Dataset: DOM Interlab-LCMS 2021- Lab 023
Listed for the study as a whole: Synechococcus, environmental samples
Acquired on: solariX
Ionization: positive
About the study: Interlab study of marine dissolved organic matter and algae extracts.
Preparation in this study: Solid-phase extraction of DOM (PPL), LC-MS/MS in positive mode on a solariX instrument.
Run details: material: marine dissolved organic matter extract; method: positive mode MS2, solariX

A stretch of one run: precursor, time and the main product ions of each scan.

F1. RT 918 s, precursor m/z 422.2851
# large
176.970 215.129 217.196 235.207 267.233 361.310 373.243 387.251 407.339

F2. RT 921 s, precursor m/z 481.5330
# large
283.177 298.349 335.258 355.284 409.295 416.340 422.299 423.311 441.324 465.381 466.385 479.231 479.301 479.337
# medium
176.970 255.234 297.281 333.242 472.272

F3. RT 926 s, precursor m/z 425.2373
# large
298.349 422.998 423.274 423.311
# medium
176.970 252.234 254.145 259.192 279.234 291.270 349.273 363.289 381.302 385.297 409.295

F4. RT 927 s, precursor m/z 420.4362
# large
171.139
# medium
172.142 201.113
# small
176.970 227.165 231.124

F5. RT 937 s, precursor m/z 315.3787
# large
205.196 215.181 223.207 301.239
# medium
149.133 206.200 224.210 233.191 251.202 255.233 283.228 302.243
# small
176.970 269.213 285.244 313.237

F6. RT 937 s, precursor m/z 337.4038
# large
283.229 301.239 305.249 335.258

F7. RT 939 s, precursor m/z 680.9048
# large
663.457 664.461
# medium
221.154 607.394 665.464
# small
331.730 608.397 666.467

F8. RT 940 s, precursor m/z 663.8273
# large
221.154 551.332 607.394 608.398
# medium
176.970 331.730 552.336 609.401

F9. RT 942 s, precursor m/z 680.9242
# large
663.457 664.461
# medium
221.154 607.394 665.464
# small
331.730 608.398 666.467

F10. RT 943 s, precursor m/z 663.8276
# large
221.154 551.332 607.394 608.398
# medium
331.730 552.335 609.401
# small
176.970 202.801 332.232 495.268

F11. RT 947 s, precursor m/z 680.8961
# large
663.457 664.461
# medium
221.154 430.356 483.371 607.394 663.436 663.479 665.464
# small
245.140 298.349 313.276 331.730 337.273 411.256 484.374 501.381 608.398 663.424 663.491 664.439 664.483

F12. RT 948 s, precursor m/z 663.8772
# large
221.154 551.332 607.394 608.398
# medium
331.730 467.376 552.335 609.401
# small
176.970 202.801 332.232 607.422

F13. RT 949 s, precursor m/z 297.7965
# large
149.133 149.174 163.149 176.970 177.165 247.244 265.254

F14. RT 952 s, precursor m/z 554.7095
# large
371.103 372.103
# medium
223.065 355.072 372.109 373.100
# small
299.064 356.071 357.069 374.099

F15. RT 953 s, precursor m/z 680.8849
# large
663.457 664.461
# medium
221.154 373.100 607.394 663.436 663.479 665.464
# small
331.730 332.231 355.072 373.107 483.371 663.424 663.491 664.439 664.483

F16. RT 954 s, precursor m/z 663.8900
# large
221.154 551.332 607.394 608.398
# medium
331.730 552.335 609.401
# small
176.970 183.778 202.801 223.065 303.698 332.232 495.269

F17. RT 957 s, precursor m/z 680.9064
# large
663.457 664.461
# medium
221.154 607.394 663.436 663.479 665.464
# small
331.730 332.232 394.355 435.311 663.424 663.491 664.439 664.483 666.468

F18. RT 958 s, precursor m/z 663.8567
# large
221.154 551.332 607.394 608.398
# medium
331.730 552.336 609.401
# small
176.970 202.801 221.823 303.698 332.233 495.269 607.366 607.422 612.946

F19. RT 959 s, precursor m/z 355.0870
# large
176.970 177.642

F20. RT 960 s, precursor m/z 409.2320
# large
355.284 407.279 407.315
# medium
176.970

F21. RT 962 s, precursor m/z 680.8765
# large
663.457 664.461
# medium
221.154 256.265 298.349 663.436 663.479 665.464
# small
331.730 332.232 607.395 608.398 663.424 663.491 664.439 664.483 666.467

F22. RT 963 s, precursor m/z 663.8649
# large
221.154 551.332 607.394 608.398
# medium
331.730 552.335 609.401
# small
176.970 202.801 221.823 298.349 303.698 332.231 495.268 607.366 607.422

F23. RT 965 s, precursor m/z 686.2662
# large
176.970 228.816
